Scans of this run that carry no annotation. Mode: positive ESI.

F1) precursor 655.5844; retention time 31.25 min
[
#1 [193.095,44]
#2 [205.113,37]
#3 [207.146,71]
#4 [221.146,60]
#5 [223.085,41]
#6 [295.192,78]
#7 [309.167,133]
#8 [311.343,76]
#9 [327.248,83]
#10 [339.236,38]
#11 [341.271,29]
#12 [399.289,43]
#13 [412.312,32]
#14 [413.252,54]
#15 [415.275,117]
#16 [431.315,69]
#17 [439.397,31]
#18 [515.339,77]
#19 [517.434,82]
#20 [519.280,29]
#21 [533.488,98]
#22 [534.613,42]
#23 [535.375,344]
#24 [536.397,48]
#25 [537.467,36]
#26 [567.465,26]
#27 [577.296,38]
#28 [595.547,47]
#29 [599.363,174]
#30 [600.368,42]
#31 [619.795,32]
#32 [620.590,26]
#33 [627.581,32]
#34 [636.506,28]
#35 [637.580,504]
#36 [638.393,1000]
]

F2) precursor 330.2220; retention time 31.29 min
[
#1 [95.086,41]
#2 [109.101,39]
#3 [121.046,27]
#4 [147.079,30]
#5 [209.096,64]
#6 [210.098,94]
#7 [268.302,45]
#8 [282.315,94]
#9 [294.315,92]
#10 [312.099,50]
#11 [312.326,1000]
#12 [317.838,27]
#13 [327.190,31]
#14 [330.227,169]
]

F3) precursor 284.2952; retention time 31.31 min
[
#1 [83.100,21]
#2 [95.101,22]
#3 [97.136,27]
#4 [123.133,36]
#5 [163.188,22]
#6 [171.177,37]
#7 [179.148,22]
#8 [184.169,29]
#9 [186.102,31]
#10 [193.014,42]
#11 [196.199,28]
#12 [200.059,92]
#13 [202.083,29]
#14 [209.141,25]
#15 [210.139,35]
#16 [214.169,79]
#17 [222.977,46]
#18 [224.220,146]
#19 [225.126,59]
#20 [226.136,48]
#21 [227.143,43]
#22 [228.202,81]
#23 [238.230,39]
#24 [239.190,52]
#25 [240.198,46]
#26 [242.223,57]
#27 [248.285,227]
#28 [251.145,20]
#29 [252.136,20]
#30 [254.248,50]
#31 [254.910,28]
#32 [266.149,1000]
#33 [267.148,381]
]

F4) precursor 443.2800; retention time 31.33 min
[
#1 [117.015,244]
#2 [131.018,167]
#3 [145.065,50]
#4 [167.164,57]
#5 [185.094,48]
#6 [193.067,136]
#7 [205.104,54]
#8 [207.068,73]
#9 [221.156,349]
#10 [223.067,211]
#11 [233.119,80]
#12 [235.154,299]
#13 [247.178,74]
#14 [261.182,68]
#15 [285.229,62]
#16 [311.231,70]
#17 [321.133,63]
#18 [323.183,307]
#19 [324.360,193]
#20 [325.176,679]
#21 [327.221,57]
#22 [337.206,51]
#23 [339.237,329]
#24 [365.191,367]
#25 [369.367,56]
#26 [383.355,77]
#27 [385.346,120]
#28 [387.224,247]
#29 [397.481,57]
#30 [399.258,56]
#31 [411.253,70]
#32 [412.433,52]
#33 [415.338,59]
#34 [424.441,98]
#35 [425.315,1000]
#36 [426.353,121]
]

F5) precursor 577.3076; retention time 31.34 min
[
#1 [218.056,28]
#2 [231.115,96]
#3 [232.061,68]
#4 [265.237,46]
#5 [321.309,20]
#6 [322.161,36]
#7 [336.188,111]
#8 [339.250,22]
#9 [349.163,46]
#10 [439.254,318]
#11 [440.254,143]
#12 [457.291,1000]
#13 [458.259,27]
#14 [483.376,48]
#15 [503.499,23]
#16 [517.451,61]
#17 [519.575,23]
#18 [541.453,36]
#19 [545.374,46]
#20 [558.475,93]
#21 [559.395,591]
#22 [560.259,59]
]

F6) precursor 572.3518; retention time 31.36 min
[
#1 [221.148,45]
#2 [325.172,100]
#3 [339.326,46]
#4 [349.203,52]
#5 [355.752,43]
#6 [373.296,55]
#7 [378.339,47]
#8 [383.354,62]
#9 [414.381,46]
#10 [425.319,73]
#11 [439.386,47]
#12 [441.367,57]
#13 [453.275,61]
#14 [485.356,92]
#15 [487.271,103]
#16 [498.373,68]
#17 [509.352,70]
#18 [511.488,43]
#19 [512.378,105]
#20 [513.275,68]
#21 [514.355,97]
#22 [516.338,53]
#23 [528.495,75]
#24 [529.526,53]
#25 [536.410,114]
#26 [537.333,202]
#27 [538.518,58]
#28 [539.389,40]
#29 [540.359,71]
#30 [541.474,80]
#31 [553.523,145]
#32 [554.414,738]
#33 [555.383,556]
#34 [562.854,247]
#35 [563.610,1000]
#36 [564.678,47]
]

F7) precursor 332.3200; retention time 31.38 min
[
#1 [132.093,21]
#2 [163.127,31]
#3 [177.200,34]
#4 [184.147,27]
#5 [195.057,27]
#6 [201.163,24]
#7 [203.201,44]
#8 [212.249,117]
#9 [215.156,34]
#10 [222.257,23]
#11 [234.203,55]
#12 [240.227,35]
#13 [248.222,46]
#14 [253.198,32]
#15 [254.016,64]
#16 [255.189,53]
#17 [258.272,26]
#18 [262.261,29]
#19 [269.278,33]
#20 [272.292,38]
#21 [273.243,22]
#22 [274.225,35]
#23 [276.317,33]
#24 [277.210,32]
#25 [286.265,22]
#26 [287.266,68]
#27 [288.198,24]
#28 [289.249,31]
#29 [290.361,124]
#30 [297.207,135]
#31 [297.926,22]
#32 [299.230,35]
#33 [304.310,50]
#34 [314.373,1000]
#35 [315.242,654]
]

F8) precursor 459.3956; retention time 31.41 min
[
#1 [105.072,45]
#2 [117.088,55]
#3 [207.193,72]
#4 [219.160,76]
#5 [221.199,69]
#6 [233.077,101]
#7 [239.227,35]
#8 [261.254,49]
#9 [269.146,45]
#10 [291.225,51]
#11 [309.360,35]
#12 [311.241,36]
#13 [323.312,53]
#14 [329.200,64]
#15 [333.263,44]
#16 [337.249,108]
#17 [339.272,261]
#18 [341.340,38]
#19 [353.327,59]
#20 [355.309,48]
#21 [363.263,71]
#22 [371.290,46]
#23 [375.203,45]
#24 [381.291,84]
#25 [385.323,72]
#26 [399.381,142]
#27 [401.392,143]
#28 [403.232,530]
#29 [413.251,61]
#30 [415.307,47]
#31 [423.397,55]
#32 [427.427,34]
#33 [431.386,45]
#34 [441.323,1000]
#35 [442.282,285]
#36 [449.955,33]
]

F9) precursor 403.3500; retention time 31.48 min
[
#1 [95.086,34]
#2 [97.101,22]
#3 [149.060,87]
#4 [284.266,24]
#5 [312.299,26]
#6 [367.326,37]
#7 [383.332,23]
#8 [385.322,249]
#9 [385.364,1000]
]

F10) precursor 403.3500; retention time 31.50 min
[
#1 [367.345,23]
#2 [383.398,42]
#3 [384.391,540]
#4 [385.356,1000]
#5 [386.232,28]
]

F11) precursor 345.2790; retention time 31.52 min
[
#1 [173.061,33]
#2 [201.101,1000]
#3 [202.037,22]
#4 [219.165,116]
#5 [327.256,126]
#6 [345.284,883]
]

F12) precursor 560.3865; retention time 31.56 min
[
#1 [239.188,90]
#2 [311.333,75]
#3 [365.266,104]
#4 [366.304,147]
#5 [376.433,112]
#6 [419.418,391]
#7 [422.406,71]
#8 [423.291,83]
#9 [428.426,86]
#10 [430.236,106]
#11 [441.324,157]
#12 [442.369,96]
#13 [448.332,91]
#14 [457.317,79]
#15 [458.183,82]
#16 [459.449,118]
#17 [473.353,128]
#18 [475.355,276]
#19 [476.398,97]
#20 [483.262,88]
#21 [484.224,100]
#22 [487.354,76]
#23 [488.373,75]
#24 [497.326,75]
#25 [498.223,81]
#26 [500.302,394]
#27 [502.350,316]
#28 [503.276,72]
#29 [504.408,127]
#30 [515.326,97]
#31 [516.253,219]
#32 [517.434,100]
#33 [525.391,269]
#34 [541.746,446]
#35 [542.487,1000]
#36 [543.437,949]
]

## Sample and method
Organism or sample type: Homo sapiens
MS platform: LTQ Orbitrap Velos
Preparation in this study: MPLEx chloroform/methanol extraction of cells; lipid (organic) phase dried and analysed by reversed-phase LC-MS/MS on LTQ Orbitrap Velos, positive mode, HSS T3 column.
Material: primary human airway epithelial cells
Treatment: mock infection
Method: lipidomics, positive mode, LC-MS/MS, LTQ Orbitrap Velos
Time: 36 h
Extract: MPLEx chloroform/methanol, lipid phase
Project: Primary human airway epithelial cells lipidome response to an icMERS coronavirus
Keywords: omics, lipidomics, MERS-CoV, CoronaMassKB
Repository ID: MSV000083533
